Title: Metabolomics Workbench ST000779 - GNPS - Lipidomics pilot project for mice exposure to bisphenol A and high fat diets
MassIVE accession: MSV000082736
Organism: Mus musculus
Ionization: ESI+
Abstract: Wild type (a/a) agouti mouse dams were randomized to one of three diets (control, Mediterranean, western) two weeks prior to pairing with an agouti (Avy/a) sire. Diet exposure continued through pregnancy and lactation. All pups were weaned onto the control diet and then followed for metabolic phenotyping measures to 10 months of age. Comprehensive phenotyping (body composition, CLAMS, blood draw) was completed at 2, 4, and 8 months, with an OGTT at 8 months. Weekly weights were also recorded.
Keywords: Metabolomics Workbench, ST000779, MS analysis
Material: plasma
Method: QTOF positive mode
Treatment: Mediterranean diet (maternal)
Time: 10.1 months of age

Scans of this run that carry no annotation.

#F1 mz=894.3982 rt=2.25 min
strong (>30%): 638.1593 656.1692 894.4003
medium (5-30%): 524.3715 594.1680 721.5078
weak (<5%): 521.1395 589.3290 649.4133 718.5597 721.2153

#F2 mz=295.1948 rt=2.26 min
strong (>30%): 217.0183 237.0826 295.1958
medium (5-30%): 116.9691 195.0354
weak (<5%): 101.1088 196.0396

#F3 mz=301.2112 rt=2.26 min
strong (>30%): 217.0189 295.1965 301.2123
medium (5-30%): 195.0366 196.0420 237.0836
weak (<5%): 157.0558 239.0004 243.1257 260.0757 284.2830 295.2741

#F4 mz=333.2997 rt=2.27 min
strong (>30%): 301.2123 313.2073
medium (5-30%): 151.0962 195.0366 217.0175 237.0846 250.9960 295.1939 327.2243 331.2173
weak (<5%): 295.2104 301.2968

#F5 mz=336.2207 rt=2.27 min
strong (>30%): 295.1955 301.2132 313.2061
medium (5-30%): 195.0349 217.0181 237.0793 331.2182
weak (<5%): 225.1173 301.1433 336.2219

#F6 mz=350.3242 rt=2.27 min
strong (>30%): 151.0966 313.2058
medium (5-30%): 89.0614 295.1952 301.2117 331.2159 333.3030 350.3290
weak (<5%): 133.0863

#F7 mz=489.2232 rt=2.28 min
strong (>30%): 428.3749
medium (5-30%): 369.3016 383.2013 489.2229
weak (<5%): 250.9938

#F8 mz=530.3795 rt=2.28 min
strong (>30%): 428.3743 489.2260 530.3793
medium (5-30%): 232.9842 250.9945 269.0049 383.2021 471.3066

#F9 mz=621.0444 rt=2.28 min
strong (>30%): 428.3748 471.3071 489.2243 530.3784
medium (5-30%): 250.9926 269.0045 341.3071 383.1983 427.0119 445.0277 507.2377 603.0389 621.0428
weak (<5%): 232.9795 287.0161 427.2839

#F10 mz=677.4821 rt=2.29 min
strong (>30%): 617.1808 672.5282
medium (5-30%): 459.2792 616.1740 677.4831

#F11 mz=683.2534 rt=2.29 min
strong (>30%): 617.1815
medium (5-30%): 445.0219 616.1801 672.5267 677.4815 683.2542
weak (<5%): 427.0135 558.1689

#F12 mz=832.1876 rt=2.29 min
strong (>30%): 617.1815 832.1899
medium (5-30%): 445.0229 638.1616 656.1702 672.5306 677.4844 683.2570
weak (<5%): 427.0155 521.1364 558.1698 594.1697 616.1754

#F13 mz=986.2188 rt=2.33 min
strong (>30%): 633.4552 792.1964
medium (5-30%): 616.1786 628.4987 633.1838 986.2211

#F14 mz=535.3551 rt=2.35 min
strong (>30%): 184.0737 526.3776
medium (5-30%): 185.0769 186.0786 506.3606 508.3678
weak (<5%): 343.3139 524.3691

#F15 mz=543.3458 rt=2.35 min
strong (>30%): 543.3439
medium (5-30%): 104.1085 341.3060 506.2931 506.3608 513.8066 526.3770 535.3542
weak (<5%): 86.0987 162.9468 184.0733 240.1003 316.9513 323.2269 447.2186 447.2856 459.2162 477.2279 503.2451 508.3669 524.3721 541.6299

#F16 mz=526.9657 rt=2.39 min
strong (>30%): 184.0737
medium (5-30%): 104.1080 166.0628 185.0767 186.0772 341.3064 506.3615 508.3643 509.3694 524.3716
weak (<5%): 447.2908

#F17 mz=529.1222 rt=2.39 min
strong (>30%): 526.3782 527.3799
medium (5-30%): 184.0736 185.0769 186.0786 506.3633 508.3640 509.3688
weak (<5%): 341.3073

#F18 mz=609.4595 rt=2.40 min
strong (>30%): 526.3778 527.3806 609.4630
medium (5-30%): 86.0977 184.0731 508.3646 538.3882
weak (<5%): 71.0757 185.0763 198.0903 506.3610 509.3712 529.3928

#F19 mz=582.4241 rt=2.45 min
strong (>30%): 524.3718
medium (5-30%): 184.0741 506.3618 582.4250
weak (<5%): 545.4037

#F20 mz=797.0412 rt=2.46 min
strong (>30%): 524.3719 546.3519
medium (5-30%): 487.2833 506.3629 550.3896 580.5388 603.0279 605.1960
weak (<5%): 184.0730 554.3359 603.1741

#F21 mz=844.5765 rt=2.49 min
strong (>30%): 844.5751
medium (5-30%): 341.3053 482.3239
weak (<5%): 184.0723 310.3121 421.2688 464.3133 477.2249 503.2462 506.2905 562.3196 650.1390 841.9092

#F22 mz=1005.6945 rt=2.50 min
strong (>30%): 524.3702 844.5760
medium (5-30%): 1005.6871

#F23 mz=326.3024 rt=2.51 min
strong (>30%): 321.2101 326.3058
medium (5-30%): 62.0622

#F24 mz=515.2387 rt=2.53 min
strong (>30%): 457.3526 461.2641 496.4222 501.3788 504.3045 515.2382
medium (5-30%): 195.0019 232.9850 250.9940 269.0009 283.1736 321.2146 341.3073 443.2538 479.3955 496.3408
weak (<5%): 381.3108

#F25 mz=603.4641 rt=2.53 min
strong (>30%): 513.2965 550.3848 572.3682
medium (5-30%): 532.3781
weak (<5%): 367.3228

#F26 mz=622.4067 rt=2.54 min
strong (>30%): 513.2943 550.3878 572.3671 622.4092
medium (5-30%): 165.0894 184.0725 506.2902 532.3719 562.3145 603.3488
weak (<5%): 503.2495

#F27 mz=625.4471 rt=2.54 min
strong (>30%): 513.2951 550.3889 572.3713 622.3395 622.4084
medium (5-30%): 165.0924 184.0726 447.2209 477.2262 506.2902 532.3759 562.3145 625.4521
weak (<5%): 237.0823 429.3734

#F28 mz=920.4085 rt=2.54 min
strong (>30%): 622.3412 656.1712 920.4194
medium (5-30%): 513.2947 550.3853 572.3701 594.1665 622.4090 625.3154 625.4475 638.1576
weak (<5%): 184.0723 506.2954 562.3139 603.3415 612.1840

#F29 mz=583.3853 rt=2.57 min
strong (>30%): 219.1746 583.3865
medium (5-30%): 195.0358 371.0552 435.3680 452.3957 525.3763
weak (<5%): 239.1480 389.0647 493.4227

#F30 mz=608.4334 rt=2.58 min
strong (>30%): 219.1746 583.3878
medium (5-30%): 184.0732 195.0360 371.0551 389.0671 525.3775 550.3880 583.2540

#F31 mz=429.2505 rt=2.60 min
strong (>30%): 195.1228 391.3437 408.3707
medium (5-30%): 177.1116 269.2257 295.1950 313.2065 369.2361 429.2526

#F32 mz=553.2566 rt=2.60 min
strong (>30%): 553.2578
medium (5-30%): 195.1235 313.2056 369.2357 391.3408 408.3697 429.2531 429.2979
weak (<5%): 177.1099 184.0725 295.1973 327.2256 331.2257 355.2496 371.0497 387.2351 411.3448 419.1765 535.3938 551.5121

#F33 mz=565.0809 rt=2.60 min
strong (>30%): 371.0551 553.2563
medium (5-30%): 195.0358 313.2042 329.0077 391.3432 408.3690 429.2560 553.4009 565.0815
weak (<5%): 195.1238

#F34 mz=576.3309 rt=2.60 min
strong (>30%): 195.0358 371.0551 553.2578
medium (5-30%): 310.9986 329.0106 391.3431 408.3700 429.2441 531.2715 576.3322
weak (<5%): 313.2047 419.1860 553.3897 565.0787

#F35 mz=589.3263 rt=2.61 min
strong (>30%): 59.0633 371.0556 589.3286
medium (5-30%): 531.2756 553.2593 576.4056
weak (<5%): 184.0734 195.0355 201.0458 263.1299 329.0063 391.3380 395.0754 397.2018 429.2538 565.0892 576.3347

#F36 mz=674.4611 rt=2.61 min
strong (>30%): 659.2899 674.4626
medium (5-30%): 267.1232 323.1865 433.1864 471.2386 489.2493 527.3017 545.3123 601.3752 614.1815 616.1780 657.4365
weak (<5%): 415.1763

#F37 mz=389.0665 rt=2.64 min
strong (>30%): 195.0363
medium (5-30%): 116.9683 353.2679 371.0555
weak (<5%): 389.0641

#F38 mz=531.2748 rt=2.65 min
strong (>30%): 119.0859 413.3248 531.2749
medium (5-30%): 133.0649 195.0351 263.1276 397.2015 411.1822
weak (<5%): 175.0452 201.0448 235.1470 243.1028 307.1176 371.0541

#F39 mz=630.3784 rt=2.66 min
strong (>30%): 538.3875
medium (5-30%): 184.0721 520.3750 531.2751 630.3807

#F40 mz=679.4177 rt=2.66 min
strong (>30%): 675.2615 679.4194
medium (5-30%): 313.2751 314.2770 331.2846 332.2881 348.3108 349.3141 531.2722 538.3851 615.1890 617.1823 619.1849 630.3799 638.3103 675.4628
weak (<5%): 546.3159 637.3013

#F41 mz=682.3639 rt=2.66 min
strong (>30%): 675.2604 679.4191 682.3644
medium (5-30%): 313.2745 314.2769 331.2848 332.2880 348.3107 538.3885 581.2406 637.3074 638.3120
weak (<5%): 349.3138 617.1804

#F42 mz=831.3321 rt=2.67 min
strong (>30%): 195.0359 831.3376
medium (5-30%): 679.4200 682.3648 724.3765
weak (<5%): 675.2615

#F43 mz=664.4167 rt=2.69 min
strong (>30%): 184.0732 369.2981 664.4208
medium (5-30%): 313.2740 369.2454
weak (<5%): 331.2857

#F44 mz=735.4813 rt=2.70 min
strong (>30%): 638.3096 735.4857
medium (5-30%): 295.1944 313.2062 369.2318 387.2419 405.2097 526.1863 581.2438 582.2479 607.4619 617.1812 625.4731 637.3043 656.1696 698.1794 699.5120
weak (<5%): 521.1389 594.1716 675.2321 698.3730

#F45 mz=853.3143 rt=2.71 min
strong (>30%): 217.0175 659.2886 853.3190
medium (5-30%): 617.1823 625.4741 699.5098 735.4872
weak (<5%): 313.2051 369.2310 387.2437 405.2091 607.4645 616.1801 638.3103 735.2740

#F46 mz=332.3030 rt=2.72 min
strong (>30%): 314.2780
medium (5-30%): 57.0723 71.0865 239.2366 240.2397 257.2481 258.2510
weak (<5%): 95.0861

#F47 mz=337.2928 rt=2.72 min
strong (>30%): 314.2777 337.2929
medium (5-30%): 240.2402 332.2874
weak (<5%): 239.2366 258.2491

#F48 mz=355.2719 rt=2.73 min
strong (>30%): 337.2934 355.2729
medium (5-30%): 314.2762
weak (<5%): 240.2407 332.2849

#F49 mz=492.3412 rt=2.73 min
strong (>30%): 337.2931 355.2727
medium (5-30%): 314.2765 475.2906 492.3429

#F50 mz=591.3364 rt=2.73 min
strong (>30%): 337.2922 355.2732 492.3474 533.3007 591.3400
medium (5-30%): 59.0627 240.2429 295.0668 307.1032 314.2777 432.2264 433.2721 492.2048 492.2611
weak (<5%): 60.0649 332.2845 363.1619 380.1703 419.2287 475.2911

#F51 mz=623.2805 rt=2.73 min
strong (>30%): 337.2933 489.2246 533.2996 563.2575 623.2847
medium (5-30%): 184.0737 232.9812 250.9928 295.0681 314.2755 325.0291 355.2725 492.3441 591.3342
weak (<5%): 293.0009 475.3066

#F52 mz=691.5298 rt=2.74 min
strong (>30%): 353.2663 581.2444 637.3029 691.5331
medium (5-30%): 525.1824 654.3346 683.5361
weak (<5%): 683.3580

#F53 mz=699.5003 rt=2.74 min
strong (>30%): 353.2679 637.3098 691.5303 699.5044
medium (5-30%): 295.1916 313.2038 387.2423 522.1391 581.2437 607.4620 625.4756 639.1609 639.3126 654.3370 657.1735 691.3132
weak (<5%): 525.1823

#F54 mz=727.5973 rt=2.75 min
strong (>30%): 625.4759 637.3073 657.1737 691.5300 699.5070 727.6064
medium (5-30%): 59.0635 295.1918 313.2034 331.2166 353.2650 369.2352 387.2428 581.2438 607.4612 639.1526 639.3175 654.3383 656.1808 691.4710 699.1791 699.2015

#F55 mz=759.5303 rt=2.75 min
strong (>30%): 429.2524 699.5099 759.5322
medium (5-30%): 295.1942 313.2050 369.2311 387.2435 607.4631 625.4716 637.3038 657.1757 691.5291 699.1838 727.3902 727.6019

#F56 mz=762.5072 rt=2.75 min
strong (>30%): 429.2532 432.2263 699.5114 759.5310 762.5078
medium (5-30%): 295.1954 313.2047 369.2311 387.2439 607.4648 625.4733 637.3095 657.1739 691.5297 727.6078

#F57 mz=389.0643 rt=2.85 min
strong (>30%): 195.0365
medium (5-30%): 116.9685 371.0552 389.0660

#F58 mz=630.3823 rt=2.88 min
strong (>30%): 501.2955 531.2746 560.3701 630.3794
medium (5-30%): 100.1126 397.2007

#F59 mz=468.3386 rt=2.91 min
strong (>30%): 466.3315 468.3443
medium (5-30%): 283.1765 294.3174 312.3275 425.3030 448.3188 450.3312
weak (<5%): 445.0242

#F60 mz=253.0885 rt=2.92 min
strong (>30%): 59.0635 116.9683 195.0360

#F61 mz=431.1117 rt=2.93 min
strong (>30%): 195.0359 237.0829 382.3112
medium (5-30%): 247.2421 265.2523 300.2315 339.2921 357.3012 369.3516
weak (<5%): 116.9672 374.3304

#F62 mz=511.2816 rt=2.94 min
strong (>30%): 195.0355 237.0826 382.3135
medium (5-30%): 142.9383 265.2519 339.2929 357.3018 369.3531 408.9857 431.1087
weak (<5%): 247.2402

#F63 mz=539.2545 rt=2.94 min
strong (>30%): 159.0803 184.0728 195.0356 237.0826 382.3077 511.2849 511.3630 511.3980 539.2523
medium (5-30%): 175.0144 185.0769 231.0776 265.2513 339.2879 357.2990 369.3482 369.3635 371.0505 382.3225 390.9734 408.9837 483.1902
